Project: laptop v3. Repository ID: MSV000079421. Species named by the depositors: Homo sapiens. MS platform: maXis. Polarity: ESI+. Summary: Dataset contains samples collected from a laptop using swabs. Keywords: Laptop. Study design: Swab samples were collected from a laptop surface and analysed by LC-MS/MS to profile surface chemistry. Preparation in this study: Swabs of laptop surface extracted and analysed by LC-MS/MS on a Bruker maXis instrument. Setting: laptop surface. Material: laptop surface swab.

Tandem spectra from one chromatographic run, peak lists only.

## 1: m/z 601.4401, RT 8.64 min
mz:133.0718 ab:5
mz:317.1705 ab:100
mz:318.1743 ab:21
mz:319.1848 ab:5
mz:599.4250 ab:4
mz:601.4380 ab:17

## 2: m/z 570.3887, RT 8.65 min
mz:129.9874 ab:4
mz:170.9995 ab:4
mz:211.1524 ab:4
mz:211.9767 ab:4
mz:240.1849 ab:4
mz:249.1832 ab:4
mz:263.1765 ab:4
mz:291.1847 ab:5
mz:317.1719 ab:7
mz:336.2640 ab:5
mz:343.2132 ab:6
mz:422.1115 ab:4
mz:432.8089 ab:5
mz:469.8161 ab:4
mz:499.3729 ab:7
mz:505.3777 ab:15
mz:524.3626 ab:4
mz:566.9164 ab:5
mz:568.2855 ab:4
mz:568.4214 ab:6
mz:568.4730 ab:4
mz:570.3885 ab:100

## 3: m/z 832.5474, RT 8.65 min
mz:173.0737 ab:18
mz:192.1177 ab:11
mz:207.0978 ab:14
mz:221.1505 ab:12
mz:226.9441 ab:16
mz:250.0944 ab:12
mz:255.1163 ab:11
mz:287.1379 ab:11
mz:315.1965 ab:12
mz:321.1982 ab:14
mz:348.2942 ab:13
mz:391.2137 ab:18
mz:395.2735 ab:12
mz:459.2532 ab:11
mz:485.6750 ab:12
mz:487.3319 ab:14
mz:540.1714 ab:13
mz:545.4142 ab:14
mz:547.3374 ab:18
mz:551.3530 ab:13
mz:584.5508 ab:13
mz:683.3962 ab:11
mz:690.4681 ab:11
mz:695.4572 ab:12
mz:756.9726 ab:13
mz:764.5590 ab:100
mz:765.5647 ab:38
mz:766.5590 ab:22
mz:772.0652 ab:11
mz:774.1773 ab:14
mz:783.1442 ab:13
mz:807.0581 ab:12
mz:813.2501 ab:14
mz:829.5873 ab:55
mz:829.7728 ab:13
mz:830.5908 ab:41

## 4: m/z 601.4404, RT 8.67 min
mz:65.0231 ab:4
mz:97.0598 ab:4
mz:108.1400 ab:4
mz:125.0966 ab:5
mz:131.0951 ab:4
mz:163.8218 ab:5
mz:164.9129 ab:4
mz:193.0949 ab:4
mz:210.0589 ab:4
mz:250.8563 ab:5
mz:307.1886 ab:8
mz:314.2902 ab:5
mz:315.1571 ab:15
mz:315.2957 ab:5
mz:315.8397 ab:4
mz:317.1706 ab:100
mz:318.1728 ab:33
mz:319.1815 ab:8
mz:320.1794 ab:4
mz:321.1594 ab:5
mz:331.2294 ab:4
mz:335.1767 ab:5
mz:343.1768 ab:4
mz:345.1911 ab:6
mz:347.2346 ab:7
mz:348.2304 ab:4
mz:395.7486 ab:4
mz:469.3336 ab:6
mz:598.9064 ab:5
mz:599.4130 ab:6
mz:599.4594 ab:9
mz:599.5059 ab:6
mz:599.9127 ab:4
mz:601.4361 ab:43

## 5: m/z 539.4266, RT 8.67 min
mz:140.9902 ab:9
mz:163.0033 ab:13
mz:164.1019 ab:6
mz:178.9802 ab:8
mz:194.1159 ab:9
mz:197.9765 ab:13
mz:199.0254 ab:10
mz:209.2268 ab:10
mz:221.9704 ab:9
mz:226.9473 ab:14
mz:261.1163 ab:22
mz:269.1492 ab:11
mz:283.2462 ab:15
mz:285.1100 ab:13
mz:302.2007 ab:9
mz:311.2202 ab:7
mz:319.1597 ab:6
mz:319.1882 ab:11
mz:329.1698 ab:8
mz:329.2131 ab:6
mz:409.3369 ab:9
mz:469.3229 ab:22
mz:471.3381 ab:8
mz:473.2274 ab:6
mz:492.4390 ab:5
mz:504.1620 ab:5
mz:537.3762 ab:11
mz:539.4237 ab:100

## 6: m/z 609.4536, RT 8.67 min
mz:111.0460 ab:21
mz:117.0640 ab:25
mz:129.9886 ab:24
mz:135.0081 ab:21
mz:146.0163 ab:21
mz:158.9627 ab:38
mz:159.1120 ab:21
mz:195.0551 ab:23
mz:196.0991 ab:24
mz:197.0780 ab:100
mz:215.1182 ab:27
mz:226.9630 ab:25
mz:227.0863 ab:25
mz:229.2068 ab:24
mz:265.1224 ab:30
mz:267.1513 ab:26
mz:267.2214 ab:22
mz:271.8408 ab:25
mz:277.1152 ab:26
mz:293.2083 ab:27
mz:310.3018 ab:25
mz:313.1913 ab:23
mz:321.2342 ab:25
mz:323.3154 ab:27
mz:349.2001 ab:21
mz:368.1871 ab:20
mz:395.3610 ab:33
mz:467.3712 ab:28
mz:503.3943 ab:20
mz:538.9803 ab:28
mz:590.3399 ab:22
mz:593.5233 ab:21
mz:605.4108 ab:21
mz:606.4343 ab:44
mz:607.4515 ab:78
mz:607.9112 ab:48

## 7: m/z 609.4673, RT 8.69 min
mz:55.0815 ab:6
mz:96.8838 ab:8
mz:129.9890 ab:10
mz:145.1002 ab:6
mz:179.1429 ab:8
mz:197.0754 ab:6
mz:200.9494 ab:6
mz:205.0889 ab:7
mz:211.0939 ab:6
mz:226.9521 ab:10
mz:255.2282 ab:7
mz:263.0872 ab:6
mz:265.2008 ab:9
mz:269.2902 ab:5
mz:287.1491 ab:5
mz:309.2176 ab:5
mz:318.1560 ab:6
mz:321.1689 ab:9
mz:327.1714 ab:6
mz:336.9877 ab:7
mz:353.1435 ab:6
mz:353.2108 ab:6
mz:357.2073 ab:6
mz:377.2943 ab:6
mz:398.3965 ab:8
mz:441.3245 ab:6
mz:472.3336 ab:5
mz:490.2540 ab:5
mz:505.2041 ab:5
mz:567.3589 ab:6
mz:580.9096 ab:6
mz:594.8141 ab:8
mz:605.4483 ab:6
mz:606.4356 ab:12
mz:607.4215 ab:20
mz:609.4686 ab:100

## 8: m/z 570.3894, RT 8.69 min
mz:121.0150 ab:5
mz:158.9640 ab:6
mz:226.9505 ab:13
mz:227.9600 ab:6
mz:249.1497 ab:5
mz:263.1710 ab:6
mz:294.9584 ab:5
mz:296.9425 ab:5
mz:317.1823 ab:5
mz:317.2061 ab:9
mz:333.0132 ab:5
mz:431.7935 ab:5
mz:452.7941 ab:5
mz:476.9083 ab:6
mz:500.3796 ab:6
mz:503.3509 ab:5
mz:505.3605 ab:6
mz:535.3822 ab:5
mz:539.2864 ab:5
mz:549.3118 ab:6
mz:556.2686 ab:6
mz:566.1140 ab:5
mz:567.8730 ab:7
mz:568.4549 ab:6
mz:568.7050 ab:5
mz:568.8823 ab:9
mz:570.3915 ab:100

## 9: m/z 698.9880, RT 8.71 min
mz:226.9515 ab:18
mz:239.1248 ab:7
mz:249.1498 ab:5
mz:265.9560 ab:6
mz:287.0919 ab:4
mz:294.9359 ab:4
mz:311.2836 ab:5
mz:347.2160 ab:4
mz:361.2350 ab:5
mz:362.9279 ab:9
mz:369.3568 ab:4
mz:415.2194 ab:9
mz:417.2286 ab:10
mz:430.9156 ab:9
mz:445.2622 ab:6
mz:541.4455 ab:5
mz:576.6236 ab:4
mz:666.1931 ab:4
mz:669.4600 ab:7
mz:669.9785 ab:7
mz:674.6680 ab:5
mz:676.4460 ab:5
mz:676.7925 ab:5
mz:681.4413 ab:5
mz:690.0119 ab:4
mz:690.7225 ab:4
mz:695.3135 ab:4
mz:695.5258 ab:8
mz:695.9689 ab:7
mz:696.4712 ab:14
mz:696.5007 ab:11
mz:696.5731 ab:6
mz:696.7022 ab:5
mz:696.9702 ab:6
mz:697.4792 ab:20
mz:698.9858 ab:100

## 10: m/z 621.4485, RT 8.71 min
mz:141.0851 ab:5
mz:158.9673 ab:5
mz:164.9196 ab:8
mz:165.9187 ab:5
mz:177.0969 ab:4
mz:184.8884 ab:4
mz:185.9861 ab:4
mz:195.0929 ab:4
mz:199.0316 ab:5
mz:209.0779 ab:10
mz:211.0901 ab:13
mz:212.0958 ab:6
mz:212.1282 ab:5
mz:217.0803 ab:4
mz:265.9625 ab:4
mz:277.1748 ab:4
mz:293.2058 ab:4
mz:303.9325 ab:4
mz:311.2983 ab:8
mz:334.1684 ab:5
mz:357.1948 ab:5
mz:384.2596 ab:4
mz:388.7907 ab:4
mz:436.1848 ab:4
mz:451.3484 ab:6
mz:469.1843 ab:4
mz:474.5189 ab:5
mz:531.4008 ab:5
mz:554.8113 ab:4
mz:556.7381 ab:4
mz:594.6642 ab:4
mz:617.4093 ab:4
mz:618.4337 ab:7
mz:619.4524 ab:64
mz:619.9175 ab:4
mz:621.4471 ab:100

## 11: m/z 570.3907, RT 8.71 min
mz:142.9382 ab:9
mz:158.9716 ab:11
mz:209.1786 ab:6
mz:223.0567 ab:7
mz:226.9531 ab:11
mz:227.9587 ab:7
mz:228.9608 ab:6
mz:259.0870 ab:6
mz:265.9694 ab:7
mz:275.1664 ab:6
mz:285.1814 ab:12
mz:286.1527 ab:11
mz:290.1933 ab:6
mz:294.9483 ab:9
mz:299.1756 ab:7
mz:317.1691 ab:7
mz:318.2206 ab:7
mz:404.2486 ab:8
mz:456.3344 ab:6
mz:497.5061 ab:6
mz:500.3443 ab:6
mz:528.1146 ab:6
mz:535.3596 ab:7
mz:538.8574 ab:6
mz:561.6756 ab:7
mz:568.3663 ab:9
mz:568.4587 ab:8
mz:570.3909 ab:100

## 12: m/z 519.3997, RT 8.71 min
mz:102.8871 ab:6
mz:103.0485 ab:12
mz:109.0646 ab:10
mz:129.0702 ab:9
mz:204.9068 ab:7
mz:218.1246 ab:7
mz:226.9552 ab:8
mz:236.1074 ab:13
mz:249.2189 ab:11
mz:255.9312 ab:8
mz:262.2526 ab:10
mz:263.1067 ab:12
mz:263.1615 ab:100
mz:263.1998 ab:14
mz:264.1660 ab:55
mz:269.3263 ab:9
mz:270.2408 ab:9
mz:287.1931 ab:10
mz:289.2321 ab:7
mz:299.3565 ab:7
mz:338.1131 ab:11
mz:349.2012 ab:8
mz:364.0675 ab:13
mz:381.2834 ab:10
mz:393.0053 ab:9
mz:393.3444 ab:8
mz:415.2534 ab:8
mz:428.1405 ab:12
mz:499.3618 ab:11
mz:516.3135 ab:9
mz:516.3859 ab:13
mz:517.3797 ab:7
mz:519.4007 ab:43

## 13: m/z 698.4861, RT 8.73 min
mz:158.9669 ab:1
mz:159.1475 ab:1
mz:215.1481 ab:1
mz:226.9481 ab:3
mz:233.1199 ab:1
mz:285.1278 ab:1
mz:294.9539 ab:1
mz:319.1858 ab:1
mz:362.9260 ab:2
mz:417.2269 ab:2
mz:418.2328 ab:1
mz:430.0602 ab:1
mz:430.9128 ab:1
mz:445.2603 ab:1
mz:493.3635 ab:1
mz:552.1778 ab:1
mz:555.4442 ab:1
mz:582.3778 ab:1
mz:601.4386 ab:1
mz:632.7643 ab:1
mz:662.9178 ab:1
mz:684.9548 ab:1
mz:690.5340 ab:1
mz:691.2979 ab:1
mz:694.9805 ab:2
mz:695.5260 ab:4
mz:695.9921 ab:1
mz:696.4728 ab:2
mz:696.5453 ab:2
mz:696.9799 ab:2
mz:698.4861 ab:100

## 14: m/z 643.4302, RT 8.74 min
mz:81.8832 ab:6
mz:82.9067 ab:5
mz:120.9911 ab:5
mz:129.9869 ab:5
mz:146.0408 ab:6
mz:149.1354 ab:6
mz:164.9226 ab:13
mz:200.9525 ab:5
mz:201.2514 ab:5
mz:233.0755 ab:100
mz:234.0841 ab:7
mz:255.2446 ab:7
mz:271.0457 ab:6
mz:318.1670 ab:6
mz:331.1558 ab:6
mz:332.2049 ab:6
mz:333.1693 ab:8
mz:335.2636 ab:5
mz:342.1989 ab:6
mz:347.2536 ab:6
mz:351.2146 ab:6
mz:365.1369 ab:9
mz:385.2366 ab:6
mz:386.2231 ab:10
mz:387.8544 ab:5
mz:388.2226 ab:5
mz:389.2271 ab:6
mz:431.3396 ab:6
mz:568.4401 ab:6
mz:639.9376 ab:6
mz:640.4576 ab:8
mz:640.9644 ab:6
mz:641.4369 ab:5
mz:641.4493 ab:6
mz:641.4914 ab:16
mz:643.4294 ab:87

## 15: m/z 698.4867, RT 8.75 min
mz:226.9492 ab:2
mz:311.2887 ab:1
mz:415.2022 ab:1
mz:417.2139 ab:1
mz:417.2378 ab:2
mz:430.9116 ab:1
mz:444.2854 ab:1
mz:459.3819 ab:1
mz:572.8138 ab:1
mz:576.2743 ab:1
mz:603.6633 ab:1
mz:635.4753 ab:1
mz:669.4759 ab:1
mz:684.6881 ab:1
mz:689.1650 ab:1
mz:694.6230 ab:1
mz:694.9868 ab:1
mz:695.5310 ab:1
mz:696.4604 ab:1
mz:696.5003 ab:1
mz:696.5610 ab:1
mz:696.9723 ab:1
mz:698.4856 ab:100

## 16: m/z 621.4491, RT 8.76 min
mz:128.9548 ab:8
mz:164.9225 ab:6
mz:190.9020 ab:7
mz:197.1339 ab:9
mz:198.0031 ab:7
mz:210.1112 ab:9
mz:211.0925 ab:26
mz:212.0990 ab:7
mz:216.9834 ab:7
mz:261.2324 ab:6
mz:281.7928 ab:7
mz:295.1392 ab:7
mz:298.2149 ab:7
mz:305.1432 ab:8
mz:310.3233 ab:6
mz:333.2017 ab:10
mz:334.2079 ab:8
mz:335.1590 ab:8
mz:362.2204 ab:7
mz:365.1222 ab:6
mz:377.2593 ab:7
mz:396.8696 ab:6
mz:414.8396 ab:9
mz:434.3675 ab:9
mz:456.8862 ab:6
mz:498.7303 ab:8
mz:553.0509 ab:7
mz:581.1440 ab:6
mz:594.0623 ab:9
mz:617.9150 ab:7
mz:617.9545 ab:7
mz:618.3896 ab:7
mz:618.4476 ab:10
mz:618.9485 ab:8
mz:619.4564 ab:37
mz:621.4465 ab:100

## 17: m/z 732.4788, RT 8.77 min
mz:175.0359 ab:6
mz:226.9511 ab:22
mz:265.1714 ab:5
mz:304.1609 ab:6
mz:338.1127 ab:5
mz:351.2363 ab:5
mz:421.2437 ab:6
mz:427.3831 ab:5
mz:431.2809 ab:5
mz:436.9820 ab:5
mz:445.2974 ab:5
mz:538.3721 ab:6
mz:566.9655 ab:6
mz:579.3287 ab:5
mz:623.9950 ab:6
mz:644.4203 ab:10
mz:661.5247 ab:5
mz:662.4609 ab:5
mz:683.9443 ab:5
mz:686.8045 ab:7
mz:687.1266 ab:5
mz:687.4348 ab:6
mz:696.9566 ab:5
mz:697.4709 ab:7
mz:697.9877 ab:8
mz:698.4851 ab:92
mz:698.9857 ab:100
mz:699.4840 ab:42
mz:699.9924 ab:20
mz:702.9522 ab:6
mz:709.0601 ab:5
mz:710.2096 ab:5
mz:729.5281 ab:15
mz:730.3362 ab:5
mz:730.5287 ab:10
mz:730.9658 ab:8

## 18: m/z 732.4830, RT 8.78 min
mz:226.9531 ab:11
mz:447.2682 ab:4
mz:697.9812 ab:4
mz:698.4849 ab:100
mz:698.9894 ab:49
mz:699.4899 ab:34
mz:699.9938 ab:7
mz:729.5292 ab:14
mz:730.5306 ab:9

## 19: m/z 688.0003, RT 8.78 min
mz:115.1136 ab:19
mz:173.1532 ab:31
mz:185.1363 ab:48
mz:214.1531 ab:33
mz:215.1565 ab:20
mz:219.2101 ab:18
mz:226.9549 ab:34
mz:243.1861 ab:18
mz:272.1972 ab:22
mz:313.2034 ab:23
mz:319.1187 ab:19
mz:375.2286 ab:17
mz:389.2385 ab:18
mz:401.2282 ab:69
mz:402.2397 ab:26
mz:403.2376 ab:19
mz:405.2320 ab:24
mz:432.2823 ab:31
mz:576.5292 ab:20
mz:606.4240 ab:20
mz:620.5169 ab:24
mz:621.5140 ab:28
mz:652.4644 ab:19
mz:653.4756 ab:22
mz:668.6036 ab:21
mz:684.4876 ab:21
mz:684.9890 ab:38
mz:685.4393 ab:100
mz:685.5007 ab:94
mz:686.0011 ab:25
mz:686.4514 ab:90

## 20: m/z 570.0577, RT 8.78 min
mz:95.1246 ab:8
mz:158.9646 ab:5
mz:159.9692 ab:6
mz:226.9534 ab:20
mz:227.9516 ab:5
mz:231.0995 ab:6
mz:232.0588 ab:6
mz:235.1314 ab:5
mz:271.2523 ab:5
mz:301.1902 ab:7
mz:304.9879 ab:6
mz:503.4414 ab:5
mz:560.5697 ab:7
mz:568.3755 ab:6
mz:568.4429 ab:10
mz:570.0560 ab:100

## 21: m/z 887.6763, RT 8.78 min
mz:107.9731 ab:4
mz:159.9039 ab:4
mz:184.8843 ab:4
mz:226.9462 ab:8
mz:232.9091 ab:7
mz:235.0948 ab:5
mz:249.1440 ab:7
mz:249.8947 ab:4
mz:251.1253 ab:5
mz:259.1676 ab:5
mz:310.9797 ab:5
mz:317.2246 ab:4
mz:319.2324 ab:4
mz:351.1937 ab:5
mz:362.9294 ab:5
mz:380.7446 ab:4
mz:382.7144 ab:4
mz:443.2325 ab:4
mz:531.3239 ab:4
mz:543.4333 ab:4
mz:545.4159 ab:5
mz:553.8152 ab:4
mz:601.4199 ab:5
mz:629.3820 ab:8
mz:630.4200 ab:8
mz:631.4125 ab:5
mz:632.4227 ab:5
mz:694.1145 ab:4
mz:702.5275 ab:4
mz:752.1595 ab:4
mz:845.0906 ab:4
mz:857.5708 ab:5
mz:885.5978 ab:8
mz:885.6665 ab:12
mz:886.0286 ab:5
mz:887.6791 ab:100

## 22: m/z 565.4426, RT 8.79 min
mz:72.0693 ab:10
mz:90.9758 ab:6
mz:147.0689 ab:8
mz:158.9646 ab:19
mz:171.0032 ab:7
mz:189.0471 ab:6
mz:217.1979 ab:10
mz:219.0599 ab:14
mz:226.9534 ab:42
mz:251.1411 ab:6
mz:256.9985 ab:8
mz:279.1528 ab:9
mz:283.1706 ab:7
mz:297.1420 ab:12
mz:306.1559 ab:7
mz:311.2182 ab:8
mz:313.2034 ab:10
mz:365.1238 ab:8
mz:389.2503 ab:8
mz:390.2592 ab:7
mz:396.4392 ab:7
mz:406.7401 ab:13
mz:429.3271 ab:7
mz:544.9688 ab:9
mz:545.4099 ab:6
mz:561.4222 ab:9
mz:563.2896 ab:8
mz:563.4298 ab:100
mz:563.5539 ab:10
mz:563.8938 ab:8
mz:565.4410 ab:36

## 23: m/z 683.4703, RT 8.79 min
mz:115.1149 ab:7
mz:158.9682 ab:7
mz:164.9175 ab:12
mz:173.1540 ab:11
mz:185.1332 ab:7
mz:186.1136 ab:7
mz:233.1089 ab:13
mz:247.8244 ab:8
mz:250.0991 ab:7
mz:265.9583 ab:10
mz:267.1144 ab:17
mz:278.1768 ab:7
mz:289.2326 ab:8
mz:291.2144 ab:7
mz:299.2160 ab:7
mz:366.1446 ab:8
mz:397.2116 ab:8
mz:401.2258 ab:39
mz:402.2337 ab:23
mz:403.2360 ab:10
mz:429.2757 ab:13
mz:430.1062 ab:9
mz:513.2871 ab:8
mz:545.3417 ab:8
mz:563.3745 ab:8
mz:615.4758 ab:11
mz:619.5444 ab:10
mz:628.4308 ab:8
mz:657.1509 ab:9
mz:680.5023 ab:10
mz:681.4780 ab:26
mz:681.5386 ab:22
mz:681.6981 ab:9
mz:681.9592 ab:7
mz:683.4755 ab:100

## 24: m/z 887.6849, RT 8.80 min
mz:67.8847 ab:4
mz:129.0507 ab:3
mz:129.9901 ab:5
mz:158.9662 ab:5
mz:164.9209 ab:5
mz:172.9860 ab:3
mz:226.9548 ab:5
mz:232.9042 ab:4
mz:244.7547 ab:4
mz:260.2679 ab:3
mz:265.9598 ab:5
mz:267.1524 ab:3
mz:271.1226 ab:3
mz:365.1385 ab:5
mz:388.2483 ab:3
mz:413.2041 ab:3
mz:523.3533 ab:4
mz:527.5240 ab:3
mz:564.4348 ab:3
mz:577.4418 ab:3
mz:579.3379 ab:3
mz:589.3757 ab:3
mz:603.4407 ab:4
mz:631.3930 ab:5
mz:645.4866 ab:4
mz:682.9566 ab:3
mz:721.0083 ab:5
mz:742.5138 ab:3
mz:782.5700 ab:3
mz:797.5535 ab:3
mz:830.9278 ab:4
mz:845.5396 ab:3
mz:864.1968 ab:3
mz:864.9043 ab:3
mz:885.6426 ab:12
mz:887.6826 ab:100

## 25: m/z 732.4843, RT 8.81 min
mz:226.9525 ab:5
mz:698.4910 ab:100
mz:698.9932 ab:75
mz:699.4932 ab:32
mz:699.9924 ab:9
mz:700.4963 ab:4
mz:729.5244 ab:6
mz:730.5303 ab:5

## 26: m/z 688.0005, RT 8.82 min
mz:108.9531 ab:20
mz:149.0586 ab:19
mz:173.1567 ab:73
mz:185.1349 ab:23
mz:214.1568 ab:42
mz:216.9323 ab:19
mz:226.9520 ab:60
mz:231.1968 ab:34
mz:233.1820 ab:18
mz:272.6998 ab:19
mz:301.2185 ab:23
mz:353.9012 ab:20
mz:401.2278 ab:23
mz:402.2381 ab:20
mz:403.2568 ab:30
mz:420.8791 ab:22
mz:489.0517 ab:20
mz:490.3322 ab:18
mz:536.5276 ab:21
mz:554.3700 ab:20
mz:566.4870 ab:18
mz:619.4549 ab:37
mz:621.4889 ab:19
mz:666.8031 ab:22
mz:667.1010 ab:19
mz:683.3464 ab:18
mz:683.9672 ab:18
mz:684.4786 ab:42
mz:684.9720 ab:52
mz:685.4461 ab:86
mz:685.4967 ab:100
mz:685.7060 ab:18
mz:685.9515 ab:34
mz:686.0223 ab:47
mz:686.4436 ab:67
mz:686.4932 ab:43

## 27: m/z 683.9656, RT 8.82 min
mz:98.8833 ab:17
mz:115.1125 ab:22
mz:129.9899 ab:17
mz:173.1509 ab:37
mz:174.1535 ab:18
mz:175.1320 ab:21
mz:227.9313 ab:17
mz:231.1980 ab:49
mz:243.1735 ab:17
mz:265.9748 ab:24
mz:271.9242 ab:23
mz:289.2508 ab:16
mz:301.2744 ab:17
mz:309.1358 ab:16
mz:345.2350 ab:16
mz:367.1458 ab:20
mz:369.2521 ab:23
mz:372.1696 ab:18
mz:401.2324 ab:47
mz:402.2313 ab:22
mz:403.2441 ab:25
mz:427.2844 ab:18
mz:430.9209 ab:16
mz:438.7913 ab:16
mz:543.4141 ab:21
mz:613.4642 ab:21
mz:619.4747 ab:19
mz:653.1431 ab:17
mz:660.4714 ab:20
mz:665.1609 ab:16
mz:670.0986 ab:17
mz:680.5547 ab:22
mz:680.9550 ab:19
mz:681.4884 ab:25
mz:681.5251 ab:38
mz:683.9675 ab:100

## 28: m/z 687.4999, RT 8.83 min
mz:115.1125 ab:64
mz:117.0923 ab:55
mz:173.1569 ab:95
mz:174.1578 ab:40
mz:175.1353 ab:37
mz:185.1350 ab:30
mz:214.1630 ab:72
mz:217.1338 ab:27
mz:226.9562 ab:32
mz:265.9594 ab:37
mz:301.2134 ab:45
mz:401.2348 ab:66
mz:405.2204 ab:28
mz:429.2736 ab:34
mz:445.3221 ab:27
mz:447.4044 ab:26
mz:501.4276 ab:27
mz:601.4531 ab:40
mz:617.4796 ab:33
mz:619.4276 ab:32
mz:623.5095 ab:26
mz:628.4430 ab:30
mz:650.6990 ab:29
mz:652.9651 ab:33
mz:653.4512 ab:31
mz:660.4818 ab:39
mz:666.7957 ab:30
mz:667.1505 ab:40
mz:683.4871 ab:32
mz:683.9666 ab:57
mz:684.4769 ab:72
mz:684.9634 ab:38
mz:685.4377 ab:90
mz:685.5020 ab:100
mz:685.5724 ab:43
mz:685.6984 ab:27

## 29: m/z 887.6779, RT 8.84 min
mz:175.0341 ab:11
mz:226.9531 ab:21
mz:261.1501 ab:11
mz:265.9754 ab:10
mz:271.1709 ab:10
mz:277.1435 ab:10
mz:319.1796 ab:10
mz:329.1973 ab:11
mz:353.0591 ab:10
mz:363.9285 ab:10
mz:482.9612 ab:11
mz:487.3719 ab:14
mz:501.2361 ab:12
mz:513.3240 ab:11
mz:537.8166 ab:10
mz:545.2947 ab:11
mz:601.5184 ab:11
mz:603.3760 ab:14
mz:603.4289 ab:11
mz:627.3854 ab:10
mz:629.3928 ab:11
mz:631.4102 ab:18
mz:645.4785 ab:12
mz:661.4341 ab:10
mz:698.9807 ab:10
mz:735.5112 ab:12
mz:745.9999 ab:10
mz:749.0555 ab:10
mz:769.3883 ab:11
mz:817.5540 ab:12
mz:876.7555 ab:11
mz:883.6519 ab:13
mz:884.6400 ab:24
mz:884.6809 ab:11
mz:885.6332 ab:13
mz:887.6779 ab:100

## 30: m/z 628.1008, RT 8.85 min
mz:135.0044 ab:19
mz:158.9651 ab:23
mz:167.0124 ab:16
mz:211.1020 ab:15
mz:227.0040 ab:19
mz:251.9426 ab:18
mz:265.0044 ab:18
mz:265.9667 ab:15
mz:289.1621 ab:19
mz:291.2019 ab:15
mz:317.1779 ab:24
mz:317.9339 ab:18
mz:347.2149 ab:24
mz:347.2488 ab:15
mz:362.9428 ab:17
mz:373.2357 ab:17
mz:393.3892 ab:15
mz:425.2461 ab:15
mz:429.4102 ab:15
mz:495.9611 ab:19
mz:501.3519 ab:16
mz:585.4523 ab:15
mz:624.5005 ab:19
mz:624.9224 ab:16
mz:625.4008 ab:21
mz:625.4547 ab:26
mz:625.9344 ab:28
mz:626.4496 ab:37
mz:628.0978 ab:100

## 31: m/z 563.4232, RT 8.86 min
mz:72.9868 ab:8
mz:90.9753 ab:11
mz:109.1036 ab:11
mz:153.9842 ab:9
mz:158.9636 ab:31
mz:167.1060 ab:12
mz:226.9508 ab:38
mz:228.9780 ab:13
mz:241.0334 ab:12
mz:247.0942 ab:9
mz:251.1228 ab:14
mz:255.2213 ab:9
mz:272.8974 ab:10
mz:279.1586 ab:11
mz:283.1624 ab:10
mz:292.2050 ab:9
mz:306.6798 ab:14
mz:307.1884 ab:12
mz:311.2165 ab:11
mz:329.8880 ab:9
mz:357.1297 ab:8
mz:361.1128 ab:10
mz:394.2506 ab:10
mz:429.3124 ab:9
mz:451.9173 ab:11
mz:476.3643 ab:10
mz:491.1467 ab:14
mz:491.3142 ab:12
mz:499.2845 ab:9
mz:503.4208 ab:9
mz:516.3389 ab:15
mz:560.4019 ab:9
mz:560.4725 ab:12
mz:561.4120 ab:11
mz:561.4587 ab:11
mz:563.4252 ab:100

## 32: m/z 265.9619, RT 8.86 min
mz:100.9095 ab:44
mz:116.9693 ab:32
mz:129.9829 ab:33
mz:163.1200 ab:20
mz:185.8282 ab:24
mz:197.9803 ab:28
mz:205.8950 ab:37
mz:208.8846 ab:34
mz:214.0229 ab:32
mz:247.1348 ab:26
mz:249.1405 ab:100
mz:252.8652 ab:22
mz:253.1859 ab:26
mz:254.8688 ab:16
mz:264.0807 ab:25
mz:264.1650 ab:32

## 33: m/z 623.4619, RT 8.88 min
mz:117.0679 ab:11
mz:125.0994 ab:11
mz:129.9846 ab:14
mz:146.1047 ab:11
mz:158.9587 ab:10
mz:159.1164 ab:28
mz:162.1391 ab:11
mz:163.0002 ab:11
mz:195.9704 ab:13
mz:211.0913 ab:100
mz:212.0956 ab:21
mz:213.1040 ab:13
mz:226.9469 ab:10
mz:227.1695 ab:10
mz:230.1886 ab:10
mz:249.1514 ab:10
mz:265.9575 ab:11
mz:265.9802 ab:12
mz:291.8876 ab:12
mz:340.3560 ab:15
mz:354.3308 ab:10
mz:395.3653 ab:39
mz:396.3590 ab:15
mz:449.1345 ab:12
mz:499.1898 ab:11
mz:562.3744 ab:10
mz:620.4489 ab:14
mz:620.6038 ab:10
mz:621.4586 ab:27
mz:621.5027 ab:15
mz:623.4663 ab:79

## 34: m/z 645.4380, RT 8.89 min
mz:135.0146 ab:18
mz:142.0810 ab:20
mz:142.9349 ab:18
mz:162.1584 ab:17
mz:164.9175 ab:45
mz:165.1685 ab:19
mz:225.1092 ab:20
mz:233.0750 ab:100
mz:234.0808 ab:31
mz:247.0872 ab:19
mz:267.0515 ab:18
mz:271.1584 ab:17
mz:317.1689 ab:17
mz:319.1836 ab:16
mz:333.1664 ab:35
mz:333.1999 ab:18
mz:334.1704 ab:47
mz:335.1749 ab:18
mz:345.2490 ab:16
mz:361.1974 ab:32
mz:361.2422 ab:25
mz:362.2164 ab:18
mz:363.2040 ab:25
mz:372.1648 ab:19
mz:386.2375 ab:21
mz:389.2239 ab:21
mz:412.1162 ab:18
mz:557.3353 ab:21
mz:614.5059 ab:19
mz:615.4034 ab:18
mz:629.4329 ab:19
mz:629.8920 ab:17
mz:642.4282 ab:35
mz:642.7733 ab:18
mz:643.4384 ab:51
mz:643.4744 ab:59

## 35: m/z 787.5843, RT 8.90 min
mz:167.0901 ab:7
mz:175.9570 ab:8
mz:225.1241 ab:8
mz:226.9466 ab:24
mz:265.9608 ab:9
mz:276.9488 ab:7
mz:291.1984 ab:9
mz:362.9324 ab:9
mz:377.9236 ab:9
mz:397.2696 ab:11
mz:498.8877 ab:7
mz:501.2859 ab:10
mz:502.2747 ab:9
mz:532.4614 ab:8
mz:623.4655 ab:11
mz:638.5706 ab:9
mz:655.4694 ab:8
mz:666.9229 ab:9
mz:699.4808 ab:13
mz:721.5739 ab:9
mz:723.5696 ab:7
mz:738.1434 ab:8
mz:744.4671 ab:8
mz:755.5312 ab:13
mz:757.5073 ab:7
mz:761.4311 ab:8
mz:773.5119 ab:8
mz:783.5389 ab:15
mz:783.8758 ab:8
mz:784.0054 ab:8
mz:784.1977 ab:11
mz:784.5280 ab:15
mz:784.5775 ab:9
mz:784.5916 ab:12
mz:785.5426 ab:45
mz:787.5806 ab:100

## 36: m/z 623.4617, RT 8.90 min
mz:91.0530 ab:7
mz:105.0644 ab:6
mz:107.0878 ab:7
mz:135.1120 ab:6
mz:145.0939 ab:7
mz:147.1115 ab:8
mz:151.1400 ab:7
mz:152.1587 ab:6
mz:162.9397 ab:7
mz:185.1348 ab:7
mz:187.9457 ab:7
mz:207.1751 ab:8
mz:207.2038 ab:7
mz:211.0916 ab:100
mz:212.0992 ab:16
mz:217.0824 ab:7
mz:218.9144 ab:8
mz:241.1475 ab:7
mz:256.2134 ab:7
mz:269.2469 ab:6
mz:275.2733 ab:7
mz:299.1729 ab:9
mz:311.2770 ab:7
mz:327.3717 ab:9
mz:365.2166 ab:7
mz:395.3593 ab:25
mz:396.3683 ab:20
mz:524.6224 ab:6
mz:620.4883 ab:9
mz:620.9571 ab:8
mz:621.4456 ab:11
mz:621.9188 ab:8
mz:623.4658 ab:68

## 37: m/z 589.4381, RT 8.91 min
mz:94.0989 ab:9
mz:149.0522 ab:7
mz:164.0763 ab:8
mz:173.1385 ab:7
mz:193.0782 ab:10
mz:222.1509 ab:9
mz:234.8892 ab:9
mz:235.0934 ab:8
mz:276.1261 ab:8
mz:291.1566 ab:8
mz:293.2182 ab:8
mz:302.1791 ab:9
mz:303.1547 ab:12
mz:304.1602 ab:8
mz:305.1724 ab:100
mz:306.1727 ab:29
mz:307.1883 ab:8
mz:323.3509 ab:8
mz:325.3349 ab:9
mz:327.2278 ab:8
mz:334.2198 ab:10
mz:337.7535 ab:8
mz:347.1850 ab:9
mz:362.9325 ab:7
mz:375.3026 ab:8
mz:409.2400 ab:8
mz:413.2726 ab:8
mz:533.2568 ab:7
mz:564.4431 ab:7
mz:586.3865 ab:27
mz:587.3972 ab:8
mz:587.4407 ab:12
mz:587.4813 ab:8
mz:587.5455 ab:14
mz:589.4409 ab:24

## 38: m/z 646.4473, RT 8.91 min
mz:107.0837 ab:20
mz:121.0955 ab:19
mz:129.9872 ab:28
mz:153.0504 ab:18
mz:175.1197 ab:22
mz:196.0961 ab:18
mz:215.1734 ab:19
mz:221.2449 ab:22
mz:233.0730 ab:100
mz:234.0700 ab:20
mz:239.1168 ab:20
mz:240.1388 ab:21
mz:263.0863 ab:20
mz:291.1618 ab:22
mz:303.1622 ab:18
mz:319.1985 ab:29
mz:333.1944 ab:32
mz:334.1743 ab:23
mz:337.0997 ab:27
mz:361.2045 ab:29
mz:362.2509 ab:19
mz:363.2015 ab:18
mz:388.3148 ab:19
mz:390.2355 ab:20
mz:391.2368 ab:22
mz:409.3003 ab:19
mz:489.3942 ab:19
mz:546.4428 ab:21
mz:558.2665 ab:20
mz:564.0558 ab:21
mz:577.3999 ab:19
mz:601.4651 ab:19
mz:628.0754 ab:19
mz:643.4327 ab:26
mz:643.4921 ab:27
mz:644.3135 ab:23

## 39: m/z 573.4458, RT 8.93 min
mz:107.0489 ab:10
mz:123.1128 ab:12
mz:129.9864 ab:10
mz:133.8830 ab:14
mz:137.0095 ab:15
mz:143.0829 ab:11
mz:162.9094 ab:10
mz:230.1562 ab:11
mz:243.1188 ab:11
mz:257.1407 ab:11
mz:261.1426 ab:62
mz:262.1420 ab:13
mz:263.1608 ab:14
mz:268.2236 ab:12
mz:275.2712 ab:11
mz:275.6937 ab:12
mz:347.2595 ab:13
mz:369.1931 ab:13
mz:397.2930 ab:12
mz:398.2567 ab:15
mz:411.3555 ab:100
mz:412.3610 ab:21
mz:414.3900 ab:12
mz:437.2184 ab:12
mz:503.3499 ab:11
mz:513.4199 ab:12
mz:521.3942 ab:11
mz:537.3798 ab:12
mz:565.6614 ab:17
mz:570.0585 ab:36
mz:570.3915 ab:11
mz:570.4001 ab:26
mz:570.7231 ab:24
mz:571.4052 ab:11
mz:571.4445 ab:18
mz:573.4417 ab:66

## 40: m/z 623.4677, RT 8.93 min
mz:90.0276 ab:14
mz:125.0554 ab:13
mz:131.0838 ab:21
mz:137.1212 ab:12
mz:145.0975 ab:12
mz:149.1398 ab:13
mz:192.1925 ab:14
mz:202.9213 ab:12
mz:211.0933 ab:63
mz:212.0957 ab:13
mz:216.9226 ab:13
mz:226.9499 ab:28
mz:261.1100 ab:13
mz:289.2786 ab:13
mz:309.1994 ab:14
mz:335.1715 ab:14
mz:349.2151 ab:13
mz:383.2652 ab:14
mz:420.8875 ab:15
mz:420.9365 ab:14
mz:447.0063 ab:13
mz:487.0401 ab:13
mz:506.3971 ab:12
mz:562.3481 ab:14
mz:583.4129 ab:12
mz:592.0227 ab:13
mz:594.4929 ab:13
mz:620.4709 ab:22
mz:620.9355 ab:15
mz:621.4429 ab:17
mz:621.4926 ab:32
mz:621.9230 ab:12
mz:623.4742 ab:100
